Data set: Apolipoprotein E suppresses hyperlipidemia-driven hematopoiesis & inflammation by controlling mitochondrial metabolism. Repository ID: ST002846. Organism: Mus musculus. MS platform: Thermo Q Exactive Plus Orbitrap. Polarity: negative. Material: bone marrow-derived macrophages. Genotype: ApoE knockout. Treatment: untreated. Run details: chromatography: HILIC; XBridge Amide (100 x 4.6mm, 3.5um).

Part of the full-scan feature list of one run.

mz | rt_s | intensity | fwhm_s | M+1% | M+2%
266.741 | 320 | 1.4e5 | 36 | - | -
269.746 | 320 | 9.1e4 | 32 | - | -
119.039 | 320 | 7.6e4 | 12 | - | -
155.108 | 320 | 7.2e4 | 43 | - | -
451.307 | 320 | 7.1e4 | 15 | - | -
122.000 | 320 | 6.4e4 | 91 | - | -
137.028 | 320 | 5.7e4 | 69 | - | -
242.034 | 320 | 5.4e4 | 45 | - | -
253.075 | 320 | 4.5e4 | 46 | - | -
413.141 | 320 | 4.4e4 | 28 | - | -
138.988 | 320 | 4.2e4 | 35 | - | -
119.025 | 320 | 4.0e4 | 29 | - | -
259.191 | 322 | 1.5e5 | 64 | - | -
197.155 | 322 | 1.2e5 | 86 | - | -
166.051 | 322 | 9.2e4 | 29 | - | -
191.072 | 322 | 8.4e4 | 50 | - | -
269.139 | 322 | 8.1e4 | 52 | - | -
273.207 | 322 | 6.4e4 | 33 | - | -
188.065 | 322 | 6.4e4 | 63 | - | -
268.985 | 322 | 6.2e4 | 21 | - | -
265.750 | 322 | 5.6e4 | 29 | - | -
61.020 | 322 | 5.4e4 | 7 | - | -
225.090 | 322 | 3.6e4 | 14 | - | -
199.098 | 324 | 6.7e5 | 57 | 13 | -
180.813 | 324 | 2.0e5 | 36 | - | -
323.007 | 324 | 2.0e5 | 17 | - | -
180.842 | 324 | 1.8e5 | 15 | - | -
321.010 | 324 | 1.7e5 | 19 | - | -
268.739 | 324 | 1.6e5 | 32 | - | -
266.988 | 324 | 8.4e4 | 17 | - | -
207.103 | 324 | 8.3e4 | 39 | - | -
885.557 | 324 | 7.9e4 | 12 | - | -
173.110 | 324 | 7.2e4 | 52 | - | -
314.728 | 324 | 7.1e4 | 31 | - | -
267.983 | 324 | 6.8e4 | 24 | - | -
270.738 | 324 | 5.7e4 | 31 | - | -
269.980 | 324 | 5.5e4 | 17 | - | -
255.064 | 324 | 5.4e4 | 36 | - | -
304.052 | 324 | 5.1e4 | 70 | - | -
379.180 | 324 | 4.7e4 | 56 | - | -
